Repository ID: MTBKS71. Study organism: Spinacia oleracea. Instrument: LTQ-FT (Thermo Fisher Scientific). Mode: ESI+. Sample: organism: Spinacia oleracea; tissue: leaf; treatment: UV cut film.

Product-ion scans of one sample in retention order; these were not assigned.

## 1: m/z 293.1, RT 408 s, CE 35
mz <- c(275.1, 258.3, 230.1, 205.1, 284.1, 257.7, 247.1, 132.1, 184.8, 107.1, 200.4, 243.1, 237.3, 251.4, 261.0, 177.2, 160.1, 101.2)
int <- c(100, 61, 53, 48, 38, 38, 37, 30, 23, 23, 21, 18, 16, 13, 12, 11, 11, 10)

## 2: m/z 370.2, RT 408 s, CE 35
mz <- c(116.1)
int <- c(100)

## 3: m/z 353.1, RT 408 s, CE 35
mz <- c(231.1, 254.9, 307.2, 335.2, 191.1, 232.2, 162.2, 324.2, 308.0, 249.2, 235.3, 207.2, 279.0, 199.0, 106.2, 173.4, 212.2, 277.2)
int <- c(100, 71, 63, 41, 40, 38, 38, 36, 31, 29, 25, 25, 23, 22, 19, 18, 16, 15)

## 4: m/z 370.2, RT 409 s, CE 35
mz <- c(116.1)
int <- c(100)

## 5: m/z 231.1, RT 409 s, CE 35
mz <- c(116.1)
int <- c(100)

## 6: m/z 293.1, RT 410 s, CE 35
mz <- c(275.4, 217.2, 257.8, 219.2, 149.5, 173.1, 242.1, 198.0)
int <- c(100, 54, 40, 37, 30, 23, 21, 18)

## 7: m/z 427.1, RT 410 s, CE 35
mz <- c(298.1)
int <- c(100)

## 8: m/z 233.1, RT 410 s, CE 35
mz <- c(118.2, 116.2, 148.0, 117.2, 215.2, 187.1, 86.2, 216.1, 205.0, 142.2, 226.9, 152.1, 191.9, 214.2)
int <- c(100, 65, 58, 43, 42, 28, 14, 14, 10, 9, 7, 7, 7, 6)

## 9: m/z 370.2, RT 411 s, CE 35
mz <- c(116.1)
int <- c(100)

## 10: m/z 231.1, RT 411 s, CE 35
mz <- c(116.2)
int <- c(100)

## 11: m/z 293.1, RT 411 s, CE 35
mz <- c(258.0, 191.1, 177.8, 101.1, 116.9, 275.2, 160.4, 200.0, 102.3, 204.2, 176.4)
int <- c(100, 100, 69, 62, 60, 47, 47, 41, 41, 41, 35)

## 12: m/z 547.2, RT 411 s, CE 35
mz <- c(455.2, 319.3, 432.1, 414.1, 461.1, 388.2, 333.3, 293.1, 366.9, 385.2, 519.0, 529.3, 277.9, 460.2)
int <- c(100, 91, 77, 40, 37, 34, 29, 29, 29, 27, 24, 19, 15, 14)
